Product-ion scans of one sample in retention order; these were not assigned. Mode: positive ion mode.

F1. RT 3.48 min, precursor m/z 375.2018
main peaks [>10%]: [147.1249	153.0887	165.0931	168.1114	186.0537	199.1491	245.1196	249.1838	273.2074	275.1992	279.1906	290.8556	294.2196	299.1033	304.1080	315.1987	333.1600	338.1772	338.2394	355.1020	355.1277	373.1994]

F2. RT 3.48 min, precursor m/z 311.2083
main peaks [>10%]: [133.0984	137.1015	149.0259	151.1202	157.1072	158.0407	167.1024	198.1057	208.0713	210.1105	213.0412	229.1246	229.2008	231.1262	248.1105	254.1754	264.1325	273.1482	275.1965	291.2018	309.1678	309.2017]

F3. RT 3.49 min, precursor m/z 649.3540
main peaks [>10%]: [169.1400	197.1278	198.1085	201.1651	212.1291	230.1107	230.2476	235.2044	246.1739	285.1693	295.1924	305.1257	311.1958	329.1906	345.1259	351.1954	402.2256	425.2674	441.7636	442.2755	455.1246	626.7942]

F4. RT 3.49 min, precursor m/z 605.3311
main peaks [>10%]: [122.0613	140.1062	168.1045	233.0454	235.1373	241.1388	297.1343	299.1856	301.1790	343.1837	343.2260	346.8436	365.1921	387.1960	415.7079	431.2259	445.2412	457.7310	472.7679	582.3306	596.3141	596.8198]

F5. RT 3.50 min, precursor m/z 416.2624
main peaks [>10%]: [268.1926	318.2036	404.2817	405.2865]
other peaks [<10%]: [262.1782	269.1958	319.2107	320.2173	325.2181	331.1816	333.2044	337.1981	376.2836	386.2697	387.2173	388.2887	406.2903	413.1263	414.2284	414.2630]

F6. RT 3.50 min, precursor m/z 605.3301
main peaks [>10%]: [150.0909	168.1005	241.1425	285.1714	331.1853	343.1683	373.1869	387.2007	388.2034	397.2281	401.2125	429.7466	431.2281	445.2310	489.2652	512.2496	572.8603	595.8108	596.3093	601.7775	602.3254	603.3151]

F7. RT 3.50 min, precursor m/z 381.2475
main peaks [>10%]: [379.2466]
other peaks [<10%]: [123.1151	133.0708	141.1258	147.1200	163.1153	181.1137	191.1482	192.0959	200.1108	214.1028	215.1087	222.9757	255.1377	291.2733	302.2091	305.2038	333.2037	340.1417	342.2261	354.1762	375.7349]

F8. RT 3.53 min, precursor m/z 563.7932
main peaks [>10%]: [150.0911	168.1381	196.1313	241.1378	243.1152	309.2162	410.2747	561.3223]
other peaks [<10%]: [170.0957	197.1352	215.1366	234.1518	268.1270	298.1753	303.1992	309.1832	331.1837	338.2118	343.1754	344.1748	387.2051	475.7736]

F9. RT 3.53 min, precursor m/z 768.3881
main peaks [>10%]: [145.1051	152.0709	248.1261	249.1352	318.2039	331.1880	362.1950	363.1938	364.2058	416.2721	450.2614	460.2659	461.2680	462.2833	463.2774	465.2896	509.2326	510.2436	591.7916	595.3101	738.4039]
other peaks [<10%]: [220.1356]

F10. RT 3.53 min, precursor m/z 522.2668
main peaks [>10%]: [100.1154	135.0709	141.1020	183.1171	189.0982	202.1192	217.1036	221.1149	234.1768	249.1491	271.1026	319.7551	342.0859	345.1886	353.2216	362.0320	384.2526	421.7348	460.3146	477.1960	488.2145	498.7809]

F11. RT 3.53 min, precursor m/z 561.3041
main peaks [>10%]: [150.0910	168.1398	185.0938	186.1513	196.1341	241.1432	255.1548	299.1829	309.2131	329.1597	331.1912	343.1733	374.2124	387.1981	401.2107	410.2681	445.2415	461.2769	461.7778	475.2697	475.7714	559.3190]

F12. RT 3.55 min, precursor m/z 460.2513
main peaks [>10%]: [143.0850	150.0507	157.1026	172.0176	179.0865	187.0352	220.0975	223.1042	248.1234	249.1321	281.1075	304.1921	306.1803	318.2027	331.2041	332.2263	362.1962	362.2240	363.1895	378.2302	417.2381	441.2245]

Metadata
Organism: Cyanobacteria
Instrument: maXis
Preparation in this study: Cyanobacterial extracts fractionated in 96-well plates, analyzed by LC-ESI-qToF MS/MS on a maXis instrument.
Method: LC-ESI-qToF MS/MS, maXis
Project: Cyanobacteria
